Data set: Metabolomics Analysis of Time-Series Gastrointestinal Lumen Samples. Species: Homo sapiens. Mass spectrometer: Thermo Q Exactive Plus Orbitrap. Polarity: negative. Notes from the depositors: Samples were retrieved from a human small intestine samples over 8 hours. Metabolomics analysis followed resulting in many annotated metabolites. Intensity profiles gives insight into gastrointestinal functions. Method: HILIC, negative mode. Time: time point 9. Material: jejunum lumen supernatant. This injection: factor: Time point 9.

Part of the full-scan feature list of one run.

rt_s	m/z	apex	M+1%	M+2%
2	116.927	4.2e5	-	-
4	116.927	4.4e5	-	-
4	92.926	4.1e5	-	-
5	116.919	1.4e5	-	-
5	101.932	2.2e5	-	-
6	101.932	2.3e5	-	-
6	102.955	1.1e5	-	-
6	75.007	1.0e5	-	-
7	102.955	1.1e5	-	-
7	92.926	3.7e5	-	-
7	96.958	1.3e5	-	-
8	134.893	1.3e5	-	-
9	116.927	4.2e5	-	-
10	116.919	1.3e5	-	-
10	102.955	1.1e5	-	-
11	167.835	4.8e5	-	-
12	116.919	1.5e5	-	-
12	116.927	4.3e5	-	-
12	102.955	1.2e5	-	-
13	94.923	2.6e5	-	-
13	101.932	2.3e5	-	-
13	92.926	3.9e5	-	-
13	65.013	2.0e5	-	-
13	132.866	4.4e5	-	-
14	102.955	1.1e5	-	-
14	75.007	1.0e5	-	-
14	96.958	1.2e5	-	-
15	84.007	2.1e5	-	-
15	92.926	3.8e5	-	-
15	65.013	2.9e5	-	-
15	116.919	1.3e5	-	-
16	101.932	2.3e5	-	-
16	87.007	8.1e4	-	-
17	102.955	1.2e5	-	-
17	132.866	4.5e5	-	-
17	116.927	4.5e5	-	-
17	75.007	1.0e5	-	-
18	167.835	4.9e5	-	-
18	94.923	3.0e5	-	-
18	119.945	1.5e5	-	-
18	116.919	1.5e5	-	-
19	116.024	1.3e5	-	-
19	84.007	2.4e5	5	-
19	65.013	1.9e5	-	-
20	65.013	3.5e5	-	-
20	85.003	1.1e5	-	-
22	116.927	4.4e5	-	-
22	92.926	4.1e5	-	-
22	75.007	1.0e5	-	-
22	87.007	8.1e4	-	-
22	132.866	4.2e5	-	-
23	132.866	4.3e5	-	-
23	116.927	4.1e5	-	-
24	84.007	1.8e5	-	-
25	116.919	1.4e5	-	-
25	61.987	6.0e5	-	-
25	65.013	1.9e5	-	-
25	75.007	1.0e5	-	-
25	87.007	8.3e4	-	-
25	94.923	2.7e5	-	-
26	102.955	1.2e5	-	-
26	116.927	4.3e5	-	-
26	132.866	4.1e5	-	-
26	84.007	2.1e5	-	-
27	87.007	7.8e4	-	-
27	65.013	2.1e5	-	-
27	92.926	3.9e5	-	-
28	102.955	1.0e5	-	-
28	116.927	4.4e5	-	-
28	65.013	2.6e5	-	-
28	132.866	4.3e5	-	-
28	94.923	2.6e5	-	-
28	101.932	2.4e5	-	-
29	116.919	1.4e5	-	-
29	84.007	1.8e5	-	-
29	98.937	9.7e4	-	-
30	94.923	2.6e5	-	-
30	75.007	1.0e5	-	-
30	87.007	8.8e4	-	-
31	92.926	4.0e5	-	-
31	84.007	2.1e5	4	-
31	85.003	9.0e4	-	-
31	116.927	4.3e5	-	-
31	94.923	2.7e5	-	-
31	132.866	4.1e5	-	-
31	102.955	1.1e5	-	-
32	75.007	1.0e5	-	-
32	85.003	9.5e4	-	-
32	116.919	1.5e5	-	-
33	89.023	4.2e5	-	-
33	132.866	4.1e5	-	-
33	75.007	9.5e4	-	-
34	65.013	2.3e5	-	-
34	94.923	2.5e5	-	-
34	102.955	1.1e5	-	-
34	116.927	4.3e5	-	-
35	84.007	1.8e5	-	-
35	116.919	1.4e5	-	-
35	99.924	8.2e4	-	-
36	84.007	2.0e5	-	-
36	65.013	2.3e5	-	-
37	101.932	2.2e5	-	-
37	75.007	1.0e5	-	-
37	116.927	4.3e5	-	-
37	132.866	4.1e5	-	-
38	61.987	6.1e5	-	-
38	65.013	2.1e5	-	-
38	102.955	1.1e5	-	-
38	84.007	1.6e5	-	-
38	116.927	4.6e5	-	-
38	92.926	4.3e5	-	-
38	102.955	1.2e5	-	-
38	133.013	9.5e4	-	-
39	87.007	8.7e4	-	-
39	119.945	1.6e5	-	-
39	75.007	1.0e5	-	-
40	132.866	4.0e5	-	-
40	94.923	2.8e5	-	-
41	84.007	1.7e5	5	-
42	87.007	7.7e4	-	-
42	65.013	2.5e5	-	-
42	84.007	1.8e5	-	-
43	132.866	3.9e5	-	-
43	85.003	8.4e4	-	-
43	98.937	1.0e5	-	-
44	65.013	2.3e5	-	-
44	75.007	9.7e4	-	-
45	133.013	8.7e4	-	-
45	102.955	1.1e5	-	-
45	116.919	1.3e5	-	-
46	87.007	8.2e4	-	-
46	84.007	1.7e5	4	-
46	75.007	9.6e4	-	-
48	94.923	2.8e5	-	-
48	75.007	1.0e5	-	-
48	65.013	2.9e5	-	-
48	102.955	1.2e5	-	-
48	85.003	7.9e4	-	-
48	141.019	1.0e5	-	-
49	132.866	4.0e5	-	-
49	116.927	4.5e5	-	-
49	92.926	3.9e5	-	-
49	118.003	9.1e4	-	-
49	87.007	8.6e4	-	-
49	298.942	1.0e5	-	-
50	90.008	4.3e5	5	-
50	140.984	1.2e5	-	-
51	75.007	1.0e5	-	-
51	84.007	2.0e5	4	37
51	87.002	3.2e5	-	-
51	87.007	8.2e4	-	-
52	75.007	8.8e4	-	-
52	489.276	5.4e5	31	5
52	65.013	3.0e5	-	-
52	85.003	9.8e4	-	-
53	75.007	8.9e4	-	-
53	132.019	9.8e4	-	-
53	245.011	5.8e5	10	4
53	208.975	1.1e5	-	-
53	203.000	3.0e5	9	6
53	297.006	1.9e5	16	-
53	271.027	8.5e4	-	-
54	132.866	3.8e5	-	-
54	192.980	1.4e5	-	-
54	75.007	9.3e4	-	-
54	230.996	7.9e4	10	-
54	301.997	2.7e5	8	-
54	206.995	1.3e5	-	-
54	102.955	1.0e5	-	-
55	301.001	3.2e5	8	7
55	94.003	4.4e5	4	-
56	455.064	1.7e5	21	-
56	217.016	2.2e5	9	-
56	339.017	1.3e5	17	-
56	75.007	8.5e4	-	-
56	132.866	4.1e5	-	-
56	65.013	2.8e5	-	-
56	218.995	1.8e5	9	-
57	297.006	7.5e4	-	-
57	423.001	5.1e5	17	-
57	215.001	1.4e5	10	-
58	230.012	2.4e5	9	-
58	457.079	1.6e5	23	-
58	244.975	5.3e5	7	5
58	275.022	3.9e5	10	-
58	93.008	3.8e5	-	-
58	206.995	3.8e5	7	-
58	437.053	1.4e5	19	-
59	307.027	3.3e5	16	-
59	297.042	2.3e5	14	-
59	261.006	1.8e5	10	-
59	215.996	9.9e4	-	-
59	318.978	2.5e5	-	-
59	399.074	2.4e5	18	-
59	362.968	2.4e5	-	-
59	245.011	2.3e5	10	-
59	306.991	1.4e5	16	-
59	246.991	3.6e5	10	6
59	315.017	2.9e5	14	4
59	218.011	1.5e5	14	-
59	421.058	1.5e5	24	-
60	259.027	5.6e5	10	5
60	309.043	9.8e4	14	-
60	109.028	2.4e5	6	-
60	228.980	1.3e5	-	-
60	65.013	3.6e5	-	-
60	163.025	2.2e5	-	-
60	473.281	9.5e4	39	-
61	194.959	1.8e5	-	-
62	457.079	1.3e5	19	-
62	233.011	8.9e4	-	-
62	350.069	7.8e4	25	-
62	206.995	5.4e5	-	-
62	116.024	2.1e5	-	-
62	265.071	1.5e5	-	-
62	151.038	1.1e5	-	-
62	218.995	4.7e5	7	-
62	298.985	4.7e5	12	-
62	216.980	3.8e5	9	-
62	91.028	3.5e5	-	-
62	289.001	2.1e5	-	-
62	107.023	1.5e5	-	-
62	104.024	1.1e5	-	-
62	164.045	1.0e5	-	-
62	130.039	8.1e4	-	-
62	199.005	7.7e4	-	-
63	303.232	5.9e5	18	-
63	191.018	4.2e5	5	-
63	327.232	4.1e5	21	-
63	311.167	3.9e5	19	-
63	325.183	3.2e5	23	4
63	340.085	2.9e5	15	-
63	160.934	2.5e5	-	-
63	381.172	2.1e5	25	-
63	246.991	2.0e5	-	-
63	265.147	1.7e5	15	-
63	313.082	1.6e5	-	-
63	191.033	1.5e5	-	-
63	297.152	1.4e5	14	-
63	230.012	1.4e5	-	-
63	303.017	1.2e5	-	-
63	239.059	9.8e4	-	-
63	138.986	9.2e4	-	-
63	299.022	8.9e4	-	-
63	195.138	8.9e4	-	-
63	242.175	8.5e4	-	-
63	503.102	8.4e4	-	-
63	283.263	8.3e4	-	-
63	351.016	8.1e4	-	-
63	229.936	7.8e4	-	-
63	166.978	7.5e4	-	-
63	281.247	6.2e5	22	-
63	421.225	5.6e5	-	-
63	215.001	5.0e5	10	-
63	187.940	4.7e5	-	-
63	132.866	4.6e5	-	-
63	583.254	3.8e5	35	-
63	295.027	2.8e5	13	-
63	257.011	2.4e5	-	-
63	165.018	2.1e5	9	-
63	355.157	2.0e5	-	-
63	279.232	1.9e5	-	-
63	269.011	1.8e5	-	-
63	339.198	1.5e5	-	-
63	133.013	1.5e5	-	-
63	325.037	1.4e5	-	-
63	121.039	1.1e5	-	-
63	98.937	1.1e5	-	-
63	174.963	9.4e4	-	-
63	301.216	8.5e4	-	-
64	356.116	5.6e5	19	-
64	377.069	5.0e5	21	-
64	167.835	4.9e5	-	-
64	256.975	3.7e5	9	-
64	391.261	2.9e5	-	-
64	274.986	2.8e5	-	-
64	221.901	2.5e5	-	-
64	285.006	1.6e5	-	-
64	223.133	1.5e5	-	-
64	441.084	1.3e5	25	-
64	254.996	1.2e5	-	-
64	255.232	1.2e5	-	-
64	177.911	9.6e4	-	-
64	329.032	9.0e4	-	-
64	223.899	8.4e4	-	-
64	367.211	8.3e4	-	-
64	242.996	6.0e5	10	-
64	321.209	2.3e5	-	-
64	66.008	1.4e5	-	-
65	263.022	1.2e5	-	-
65	215.996	9.3e4	-	-
65	277.001	8.9e4	-	-
65	351.220	7.5e4	-	-
65	206.995	3.6e5	-	-
65	229.016	2.8e5	-	-
65	307.194	1.5e5	14	-
65	345.108	1.1e5	-	-
65	269.211	8.8e4	-	-
66	423.074	1.6e5	-	-
66	337.204	1.2e5	-	-
66	309.206	8.9e4	-	-
66	228.980	8.7e4	-	-
66	195.809	8.6e4	-	-
66	136.039	2.2e5	-	-
66	258.991	2.0e5	-	-
66	84.007	1.8e5	-	-
66	376.113	1.4e5	19	-
66	192.065	1.4e5	-	-
66	239.091	1.1e5	-	-
66	299.258	8.3e4	-	-
67	127.038	5.0e5	6	-
67	150.054	4.9e5	8	-
67	202.073	4.8e5	12	-
67	349.095	4.1e5	16	42
67	287.103	3.7e5	14	-
67	392.108	3.3e5	16	-
67	61.987	3.2e5	-	-
67	243.113	3.1e5	11	-
67	134.893	3.0e5	-	-
67	285.123	2.4e5	20	-
67	627.207	1.9e5	33	-
67	229.097	1.7e5	12	-
67	301.118	1.7e5	18	-
67	82.278	1.6e5	-	-
67	78.279	1.6e5	-	-
67	204.065	1.5e5	-	-
67	267.113	1.5e5	16	-
67	152.034	1.3e5	-	-
67	279.162	1.2e5	-	-
67	242.012	1.2e5	-	-
67	197.806	1.0e5	-	-
67	331.012	1.0e5	-	-
67	160.039	9.5e4	-	-
67	78.281	8.3e4	-	-
67	373.119	7.7e4	-	-
67	82.279	7.7e4	-	-
67	414.129	7.6e4	-	-
67	112.984	4.5e5	-	-
67	101.932	2.8e5	-	-
67	295.226	2.3e5	-	-
67	297.242	2.2e5	20	-
67	153.018	2.1e5	-	-
67	153.867	1.2e5	-	-
67	197.059	1.2e5	-	-
67	295.154	9.8e4	-	-
67	155.864	7.7e4	-	-
68	309.172	2.4e5	16	-
68	109.039	2.3e5	-	-
68	159.055	2.1e5	5	-
68	136.050	8.7e4	-	-
68	183.003	8.5e4	-	-
68	395.246	7.6e4	-	-
68	183.028	7.4e4	-	-
68	244.975	6.1e5	7	4
68	289.001	2.8e5	8	-
68	357.108	1.5e5	17	-
68	95.023	1.3e5	-	-
68	372.101	1.2e5	-	-
68	209.044	1.1e5	-	-
68	122.034	1.1e5	-	-
68	388.096	1.1e5	-	-
68	271.227	8.2e4	-	-
68	176.873	7.8e4	-	-
69	327.097	1.5e5	-	-
69	106.039	1.3e5	-	-
69	253.143	1.3e5	-	-
69	240.980	4.9e5	9	4
69	287.835	3.1e5	-	-
69	158.899	2.9e5	-	-
69	144.044	2.9e5	-	-
69	138.939	2.8e5	-	-
69	349.001	1.9e5	18	-
69	367.011	1.6e5	20	-
69	155.905	1.4e5	-	-
69	244.908	1.1e5	-	-
69	229.860	1.0e5	-	-
69	159.895	9.3e4	-	-
69	416.091	9.2e4	-	-
69	200.880	9.0e4	-	-
69	65.013	2.9e5	3	-
69	182.873	8.3e4	-	-
70	465.302	2.6e5	26	-
70	261.006	1.9e5	-	-
70	92.024	1.1e5	-	-
70	274.986	1.9e5	-	-
70	162.981	1.4e5	-	-
70	118.991	1.2e5	-	-
70	242.996	8.9e4	-	-
70	311.222	4.2e5	21	-
70	329.084	1.6e5	19	11
70	246.007	1.1e5	-	-
70	343.128	9.3e4	-	-
70	331.048	9.3e4	-	-
71	171.101	3.7e5	10	-
71	155.872	2.8e5	-	-
71	168.040	1.8e5	-	-
71	155.070	1.7e5	-	-
71	157.870	1.5e5	-	-
71	353.199	1.3e5	-	-
71	329.151	1.2e5	-	-
